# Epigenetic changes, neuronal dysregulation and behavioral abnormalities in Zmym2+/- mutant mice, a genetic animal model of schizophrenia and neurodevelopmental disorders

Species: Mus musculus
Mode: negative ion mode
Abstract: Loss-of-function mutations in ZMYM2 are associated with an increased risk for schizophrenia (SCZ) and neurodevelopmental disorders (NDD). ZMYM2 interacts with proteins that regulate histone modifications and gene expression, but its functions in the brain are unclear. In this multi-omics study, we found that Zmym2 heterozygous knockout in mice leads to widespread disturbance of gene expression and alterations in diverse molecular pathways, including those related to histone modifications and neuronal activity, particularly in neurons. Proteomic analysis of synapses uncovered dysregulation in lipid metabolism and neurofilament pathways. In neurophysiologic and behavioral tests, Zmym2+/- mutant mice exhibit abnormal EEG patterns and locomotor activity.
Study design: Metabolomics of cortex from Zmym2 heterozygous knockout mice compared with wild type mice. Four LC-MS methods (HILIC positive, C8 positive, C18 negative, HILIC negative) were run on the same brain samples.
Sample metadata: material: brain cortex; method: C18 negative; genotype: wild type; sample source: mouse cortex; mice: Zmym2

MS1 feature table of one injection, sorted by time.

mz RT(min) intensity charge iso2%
107.036 16.77 1.9e6 1 14
145.052 16.77 2.3e6 - -
90.009 16.77 1.7e6 - -
132.900 16.77 1.4e6 - -
130.041 16.77 1.2e6 - -
83.025 16.77 1.1e6 - -
157.052 16.77 9.3e5 - -
172.062 16.77 8.8e5 - -
133.052 16.77 8.7e5 - -
116.025 16.77 8.4e5 - -
118.041 16.77 7.0e5 - -
92.025 16.77 6.9e5 - -
120.056 16.77 6.6e5 - -
91.030 16.77 5.1e5 - -
132.056 16.77 4.9e5 - -
213.089 16.77 4.8e5 - -
117.020 16.77 4.7e5 - -
186.078 16.77 4.2e5 - -
171.067 16.77 3.9e5 - -
121.052 16.77 3.6e5 - -
159.067 16.77 3.6e5 - -
147.067 16.77 3.5e5 - -
133.999 16.78 2.7e6 - -
146.011 16.78 1.7e6 - -
117.928 16.78 1.5e6 - -
122.976 16.78 1.4e6 - -
137.892 16.78 1.1e6 - -
149.976 16.82 3.8e5 - -
131.036 16.83 1.5e6 - -
130.041 16.83 4.5e5 - -
172.062 16.83 4.0e5 - -
122.976 16.85 1.3e6 - -
149.988 16.85 7.9e5 - -
107.036 16.85 3.1e6 - -
146.011 16.85 1.5e6 - -
145.052 16.85 1.2e6 - -
83.025 16.85 9.6e5 - -
107.044 16.85 8.8e5 - -
90.009 16.85 6.7e5 - -
133.052 16.85 6.2e5 - -
172.062 16.85 5.2e5 - -
130.041 16.85 4.9e5 - -
157.052 16.85 4.2e5 - -
92.025 16.85 4.0e5 - -
118.041 16.85 3.8e5 - -
116.025 16.85 3.5e5 - -
135.894 16.86 2.6e6 - -
145.052 16.89 3.5e5 - -
149.976 16.89 4.1e5 - -
150.012 16.91 4.1e5 - -
213.078 16.91 4.1e5 - -
107.036 16.92 3.0e6 - -
131.036 16.92 1.8e6 - -
145.052 16.92 1.0e6 - -
107.044 16.92 8.4e5 - -
83.025 16.92 7.6e5 - -
149.988 16.92 7.2e5 - -
130.041 16.92 6.8e5 - -
90.009 16.92 6.8e5 - -
172.062 16.92 4.8e5 - -
117.928 16.92 1.6e6 - -
122.976 16.92 1.3e6 - -
133.052 16.92 7.8e5 - -
157.052 16.92 4.4e5 - -
135.894 16.93 2.6e6 - -
150.991 16.93 1.5e6 - -
146.011 16.93 1.4e6 - -
138.970 16.93 1.3e6 - -
110.007 16.93 1.0e6 - -
321.210 16.93 4.4e5 1 -
157.052 16.94 5.5e5 - -
107.036 16.94 1.7e6 - -
145.052 16.94 7.9e5 - -
150.013 16.94 5.4e5 - -
133.052 16.94 4.8e5 - -
149.988 16.95 7.8e5 - -
133.999 16.97 2.3e6 - -
146.011 16.97 1.6e6 - -
122.976 16.97 1.3e6 - -
110.007 16.97 1.2e6 - -
132.900 16.97 1.1e6 - -
149.988 16.97 1.0e6 - -
83.025 16.97 6.6e5 - -
135.894 16.98 2.2e6 - -
122.976 17.00 1.0e6 - -
133.052 17.00 6.6e5 - -
130.041 17.00 4.6e5 - -
132.057 17.00 3.6e5 - -
118.041 17.00 3.8e5 - -
150.013 17.00 3.4e5 - -
107.036 17.01 1.9e6 1 -
131.036 17.01 1.6e6 - -
145.052 17.01 1.1e6 - -
172.062 17.01 4.6e5 - -
157.052 17.01 4.4e5 - -
90.009 17.01 4.2e5 - -
120.057 17.01 4.0e5 - -
117.928 17.03 8.2e5 - -
133.999 17.05 2.0e6 - -
135.894 17.05 1.5e6 - -
138.970 17.05 7.6e5 - -
149.989 17.05 6.1e5 - -
131.036 17.08 2.0e6 - -
130.041 17.08 8.9e5 - -
157.052 17.08 6.5e5 - -
172.062 17.08 5.7e5 - -
171.067 17.08 4.1e5 - -
149.988 17.11 8.3e5 - -
130.041 17.11 7.4e5 - -
409.310 17.11 3.8e5 - -
133.999 17.11 2.2e6 - -
157.052 17.11 9.1e5 - -
149.988 17.11 8.0e5 - -
138.970 17.11 8.0e5 - -
213.089 17.11 5.5e5 - -
155.036 17.11 3.6e5 - -
107.036 17.12 2.9e6 1 6
145.052 17.12 1.3e6 - -
133.052 17.12 9.0e5 - -
172.062 17.12 8.4e5 - -
120.057 17.12 7.2e5 - -
171.067 17.12 6.4e5 - -
116.025 17.12 5.4e5 - -
132.057 17.12 4.9e5 - -
186.078 17.12 4.8e5 - -
118.041 17.12 4.6e5 - -
121.052 17.12 4.1e5 - -
92.025 17.12 3.7e5 - -
159.067 17.12 3.6e5 - -
91.030 17.12 3.5e5 - -
90.009 17.12 3.5e5 - -
147.067 17.12 3.5e5 - -
135.894 17.12 1.8e6 - -
117.929 17.13 1.0e6 - -
146.011 17.14 1.4e6 - -
150.991 17.14 1.3e6 - -
107.036 17.16 2.4e6 - -
131.036 17.16 1.7e6 1 -
145.052 17.16 9.6e5 - -
83.025 17.16 7.9e5 - -
133.052 17.16 4.8e5 - -
133.999 17.16 1.9e6 - -
130.041 17.16 6.1e5 1 20
172.062 17.16 5.1e5 - -
157.052 17.16 5.0e5 - -
120.057 17.16 3.6e5 - -
133.999 17.19 2.0e6 - -
135.894 17.19 1.5e6 - -
149.989 17.19 8.8e5 - -
110.007 17.19 7.7e5 - -
107.036 17.19 2.0e6 - -
145.052 17.19 9.6e5 - -
133.052 17.19 5.3e5 - -
90.009 17.19 3.7e5 - -
107.036 17.21 9.5e5 - -
133.052 17.21 3.6e5 - -
110.007 17.22 8.1e5 - -
117.928 17.22 7.1e5 - -
131.036 17.24 1.7e6 - -
135.894 17.24 1.4e6 - -
157.052 17.24 5.4e5 - -
131.036 17.26 7.2e5 - -
145.052 17.27 8.5e5 - -
133.999 17.30 2.2e6 - -
107.036 17.30 1.9e6 - -
131.036 17.30 1.7e6 - -
145.052 17.30 8.9e5 - -
107.044 17.30 7.0e5 - -
130.041 17.30 6.7e5 - -
83.025 17.30 6.6e5 - -
133.052 17.30 5.6e5 - -
157.052 17.30 5.1e5 - -
172.062 17.30 4.9e5 - -
90.009 17.30 4.4e5 - -
120.057 17.30 4.1e5 - -
135.894 17.32 1.6e6 1 -
146.011 17.32 1.4e6 - -
110.007 17.32 9.2e5 - -
117.929 17.32 7.6e5 - -
130.041 17.32 6.6e5 - -
122.976 17.32 6.0e5 - -
157.052 17.32 5.1e5 - -
89.024 17.32 5.0e5 - -
121.029 17.32 4.5e5 - -
120.057 17.32 3.5e5 - -
213.089 17.32 3.5e5 - -
131.036 17.33 1.5e6 - -
106.041 17.36 3.0e6 - -
135.894 17.39 1.2e6 - -
107.036 17.40 1.5e6 - -
83.025 17.40 6.0e5 - -
145.052 17.40 4.4e5 - -
130.041 17.40 5.4e5 - -
90.009 17.40 5.2e5 - -
157.052 17.40 4.2e5 - -
92.025 17.40 3.4e5 - -
110.007 17.42 7.3e5 - -
133.999 17.42 1.9e6 - -
146.011 17.42 1.1e6 - -
107.036 17.43 2.3e6 1 -
131.036 17.43 1.7e6 - -
145.052 17.43 1.1e6 - -
90.009 17.43 7.1e5 - -
172.062 17.43 4.0e5 - -
151.014 17.43 3.2e6 - -
133.999 17.43 1.6e6 - -
136.891 17.45 3.2e6 - -
131.036 17.49 5.1e5 - -
117.929 17.50 4.6e5 - -
106.041 17.50 2.9e6 - -
130.041 17.51 4.8e5 - -
157.052 17.51 3.9e5 - -
149.989 17.52 6.1e5 - -
133.999 17.54 2.0e6 - -
106.041 17.54 1.6e6 - -
110.007 17.54 7.9e5 - -
135.894 17.55 1.3e6 - -
132.900 17.55 6.1e5 - -
107.036 17.59 1.3e6 1 8
107.036 17.60 1.9e6 1 5
145.052 17.60 9.3e5 1 -
83.025 17.60 6.7e5 - -
133.052 17.60 4.8e5 - -
157.052 17.60 4.4e5 - -
172.063 17.60 4.0e5 - -
131.036 17.60 1.5e6 1 -
130.041 17.60 4.8e5 - -
116.025 17.60 4.1e5 - -
136.891 17.62 2.9e6 - -
133.999 17.62 1.9e6 - -
626.518 17.62 7.1e5 1 -
598.495 17.62 4.4e5 - -
623.543 17.62 3.8e5 - -
133.999 17.64 2.0e6 - -
625.514 17.65 1.9e6 - -
622.540 17.65 1.0e6 - -
107.036 17.65 2.3e6 - -
131.036 17.65 1.5e6 - -
145.052 17.65 1.0e6 - -
107.044 17.65 9.8e5 - -
83.025 17.65 7.5e5 - -
133.052 17.65 7.0e5 - -
130.041 17.65 5.5e5 - -
172.062 17.65 4.8e5 - -
120.057 17.65 4.0e5 - -
157.052 17.65 3.8e5 - -
132.057 17.65 3.4e5 - -
136.891 17.68 2.4e6 - -
90.009 17.68 9.9e5 - -
116.025 17.68 3.9e5 - -
133.999 17.69 2.3e6 - -
107.036 17.69 1.6e6 - -
146.011 17.69 1.3e6 - -
135.895 17.69 1.2e6 1 -
131.036 17.69 1.2e6 - -
149.988 17.69 1.0e6 - -
145.052 17.69 7.3e5 - -
130.041 17.69 5.7e5 - -
133.052 17.69 4.5e5 - -
157.052 17.69 4.0e5 - -
172.062 17.69 3.7e5 - -
133.999 17.74 1.8e6 - -
135.894 17.74 1.1e6 - -
107.036 17.75 1.4e6 - -
131.036 17.75 1.1e6 - -
146.011 17.75 9.8e5 - -
83.025 17.75 7.7e5 - -
149.989 17.75 7.5e5 - -
145.052 17.75 6.9e5 - -
110.007 17.75 6.6e5 - -
90.009 17.75 5.4e5 - -
133.052 17.75 4.1e5 - -
139.015 17.75 3.9e5 - -
131.036 17.78 1.6e6 - -
130.041 17.79 9.3e5 1 17
157.052 17.79 7.9e5 - -
172.063 17.79 6.1e5 - -
155.036 17.79 5.0e5 - -
213.089 17.79 4.8e5 - -
120.057 17.79 4.6e5 - -
171.067 17.79 4.1e5 - -
145.052 17.79 3.8e5 - -
136.891 17.81 2.6e6 - -
106.041 17.81 3.2e6 - -
337.311 17.81 2.3e6 1 3
146.011 17.81 9.1e5 - -
135.894 17.81 8.8e5 - -
149.988 17.81 5.4e5 - -
133.999 17.82 1.5e6 - -
107.036 17.83 5.2e5 - -
131.036 17.85 9.1e5 - -
145.052 17.85 6.0e5 - -
116.025 17.85 3.7e5 - -
136.891 17.87 2.7e6 - -
133.999 17.87 1.8e6 - -
107.036 17.87 1.3e6 1 6
146.011 17.87 9.4e5 - -
150.991 17.87 8.7e5 - -
145.052 17.87 7.5e5 - -
130.041 17.87 3.8e5 - -
83.025 17.87 6.7e5 - -
133.999 17.88 1.4e6 - -
131.036 17.88 6.9e5 - -
136.891 17.90 2.1e6 - -
131.036 17.90 1.1e6 - -
90.009 17.90 6.2e5 - -
145.052 17.90 5.6e5 - -
130.041 17.90 3.8e5 - -
131.036 17.93 1.4e6 - -
149.988 17.93 7.2e5 - -
90.009 17.93 6.3e5 - -
130.041 17.93 6.0e5 - -
133.052 17.93 5.8e5 - -
157.052 17.93 4.4e5 - -
172.062 17.93 4.0e5 - -
116.025 17.93 3.4e5 - -
107.036 17.94 2.0e6 - -
133.999 17.94 1.9e6 - -
107.044 17.94 1.3e6 - -
146.011 17.94 1.2e6 - -
145.052 17.94 1.1e6 - -
150.991 17.94 1.1e6 - -
149.989 17.94 8.8e5 - -
120.057 17.94 4.3e5 - -
118.041 17.94 4.2e5 - -
132.057 17.94 3.6e5 - -
92.025 17.94 3.6e5 - -
107.036 17.96 1.9e6 - -
131.036 17.96 1.8e6 - -
135.894 17.96 1.0e6 - -
145.052 17.96 1.0e6 - -
90.009 17.96 6.0e5 - -
132.900 17.96 5.0e5 - -
118.041 17.96 3.4e5 - -
90.009 17.98 1.3e6 - -
145.052 17.98 9.5e5 - -
116.025 17.98 5.6e5 - -
92.025 17.98 4.0e5 - -
91.030 17.98 3.4e5 - -
149.989 17.99 6.8e5 - -
150.013 18.00 3.5e5 - -
149.988 18.00 6.4e5 - -
131.036 18.01 2.3e6 1 -
107.036 18.01 2.2e6 - -
145.052 18.01 1.1e6 - -
130.041 18.01 8.7e5 - -
90.009 18.01 7.2e5 - -
157.052 18.01 6.8e5 - -
120.057 18.01 6.2e5 - -
133.052 18.01 5.8e5 - -
172.063 18.01 5.6e5 - -
118.041 18.01 4.1e5 - -
213.089 18.01 3.6e5 - -
133.999 18.02 2.0e6 - -
150.991 18.02 1.1e6 - -
110.007 18.02 8.3e5 - -
149.999 18.02 5.1e5 - -
114.010 18.03 4.3e5 - -
107.036 18.04 2.1e6 - -
145.052 18.04 1.1e6 - -
107.044 18.04 8.5e5 - -
120.057 18.04 5.4e5 - -
90.009 18.04 5.1e5 - -
92.025 18.04 3.7e5 - -
172.062 18.04 6.5e5 - -
171.067 18.04 4.0e5 - -
131.036 18.05 2.8e6 - -
130.041 18.05 1.0e6 - -
157.052 18.05 7.5e5 - -
213.089 18.05 4.0e5 - -
135.894 18.09 1.1e6 - -
107.036 18.10 1.0e6 - -
131.036 18.10 9.7e5 - -
145.052 18.10 6.6e5 - -
107.044 18.10 6.0e5 - -
130.041 18.10 5.2e5 - -
133.052 18.10 4.9e5 - -
150.012 18.12 3.4e5 - -
136.891 18.14 3.2e6 - -
135.894 18.14 1.0e6 1 -
133.999 18.15 2.2e6 - -
131.036 18.15 2.0e6 - -
146.011 18.15 1.2e6 - -
150.991 18.15 1.1e6 - -
110.007 18.15 8.6e5 - -
141.017 18.15 7.9e5 - -
171.067 18.15 3.8e5 - -
146.966 18.15 3.7e5 - -
213.089 18.15 3.5e5 - -
214.070 18.15 3.4e5 - -
107.036 18.15 2.7e6 1 -
145.052 18.15 1.9e6 - -
133.052 18.15 1.0e6 - -
118.041 18.15 7.0e5 - -
120.057 18.15 6.2e5 - -
147.067 18.15 4.8e5 - -
121.052 18.15 3.8e5 - -
159.067 18.15 3.8e5 - -
90.009 18.17 1.8e6 - -
83.025 18.17 1.5e6 - -
